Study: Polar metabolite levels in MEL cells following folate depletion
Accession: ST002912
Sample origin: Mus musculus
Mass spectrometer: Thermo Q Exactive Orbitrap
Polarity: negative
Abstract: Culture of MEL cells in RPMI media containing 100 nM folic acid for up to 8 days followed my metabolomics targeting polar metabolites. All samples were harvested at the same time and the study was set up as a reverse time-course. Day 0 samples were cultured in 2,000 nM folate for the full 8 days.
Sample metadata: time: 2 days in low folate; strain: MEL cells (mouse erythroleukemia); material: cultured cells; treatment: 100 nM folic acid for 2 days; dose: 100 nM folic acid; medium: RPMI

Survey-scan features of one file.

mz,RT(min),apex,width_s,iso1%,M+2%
94.993,14.16,3.1e5,40,-,-
147.067,14.18,3.5e4,90,-,-
202.944,14.18,3.2e4,35,-,-
121.030,14.21,2.3e5,137,-,-
236.006,14.21,1.1e5,52,-,-
174.955,14.21,9.3e4,56,-,-
294.180,14.21,9.2e4,311,-,-
251.017,14.21,5.5e4,38,-,-
125.036,14.21,5.3e4,407,-,-
96.978,14.23,1.7e5,6,-,-
301.052,14.23,5.7e4,40,-,-
335.028,14.23,5.0e4,41,-,-
556.976,14.25,9.6e4,15,-,-
112.041,14.25,5.2e4,301,-,-
173.180,14.25,4.0e4,23,-,-
154.063,14.25,3.5e4,28,-,-
295.035,14.28,8.0e4,35,-,-
163.025,14.28,6.3e4,35,-,-
288.968,14.28,4.3e4,16,-,-
175.017,14.28,3.2e4,16,-,-
385.175,14.28,3.2e4,18,-,-
178.060,14.30,1.2e5,26,-,-
196.090,14.30,6.4e4,25,-,-
565.295,14.30,6.2e4,17,-,-
271.082,14.30,5.7e4,23,-,-
138.988,14.30,3.9e4,176,-,-
208.987,14.30,3.7e4,31,-,-
221.155,14.30,3.6e4,108,-,-
148.034,14.30,3.4e4,43,-,-
281.152,14.30,3.3e4,87,-,-
251.054,14.30,2.9e4,32,-,-
293.177,14.33,4.5e5,535,-,-
347.218,14.33,4.3e5,17,17,-
156.078,14.33,2.1e5,22,10,-
391.182,14.33,9.2e4,25,-,-
385.164,14.33,8.7e4,20,-,-
531.338,14.33,4.6e4,13,-,-
279.070,14.33,4.4e4,35,-,-
369.200,14.35,6.0e5,17,12,-
174.102,14.35,2.9e5,22,-,-
521.329,14.35,2.3e5,15,23,-
138.094,14.35,8.7e4,20,-,-
258.083,14.35,8.0e4,26,-,-
379.208,14.35,6.8e4,19,-,-
357.226,14.35,6.1e4,15,-,-
182.110,14.35,5.5e4,23,-,-
485.028,14.35,3.2e4,22,-,-
373.068,14.35,3.2e4,26,-,-
229.063,14.38,3.2e5,28,-,-
173.958,14.38,1.6e5,50,-,-
125.901,14.38,1.1e5,15,-,-
251.095,14.38,7.4e4,20,-,-
407.146,14.38,5.7e4,22,-,-
581.262,14.38,4.2e4,22,-,-
695.446,14.38,4.0e4,13,-,-
127.999,14.38,3.7e4,29,-,-
211.098,14.38,3.7e4,107,-,-
559.278,14.38,3.6e4,13,-,-
175.017,14.38,3.4e4,27,-,-
188.021,14.38,3.2e4,28,-,-
111.009,14.40,3.6e5,44,-,-
96.978,14.40,1.7e5,10,-,-
505.979,14.40,1.1e5,13,-,-
173.111,14.40,9.4e4,22,-,-
211.061,14.40,8.1e4,26,-,-
257.088,14.40,5.1e4,25,-,-
190.036,14.40,5.0e4,46,-,-
543.312,14.40,4.5e4,15,-,-
173.117,14.40,3.8e4,22,-,-
252.487,14.42,8.0e4,13,-,-
169.099,14.42,7.4e4,56,-,-
537.980,14.42,4.8e4,20,-,-
269.055,14.42,3.6e4,32,-,-
173.183,14.42,3.2e4,12,-,-
173.030,14.42,3.2e4,9,-,-
170.083,14.42,3.0e4,147,-,-
154.948,14.45,1.9e5,43,-,-
205.095,14.45,5.7e4,28,-,-
213.085,14.45,4.0e4,23,-,-
171.090,14.45,2.9e4,23,-,-
232.925,14.47,1.5e5,75,-,-
235.080,14.47,1.3e5,37,-,-
239.141,14.47,4.7e4,321,-,-
156.067,14.47,4.1e4,384,-,-
117.020,14.50,2.4e5,38,-,-
152.036,14.50,4.1e4,382,-,-
166.015,14.50,3.0e4,221,-,-
185.119,14.55,3.2e4,246,-,-
96.978,14.57,1.6e5,21,-,-
198.955,14.57,1.5e5,428,-,-
236.954,14.57,3.5e4,143,-,-
125.900,14.60,9.1e4,10,-,-
347.027,14.60,3.1e4,27,-,-
235.954,14.62,2.9e5,215,-,-
122.968,14.64,1.7e5,100,-,-
313.932,14.64,1.2e5,218,-,-
207.013,14.67,3.0e4,236,-,-
505.991,14.69,4.3e4,94,-,-
116.929,14.87,4.6e5,16,-,-
96.978,14.87,1.5e5,50,-,-
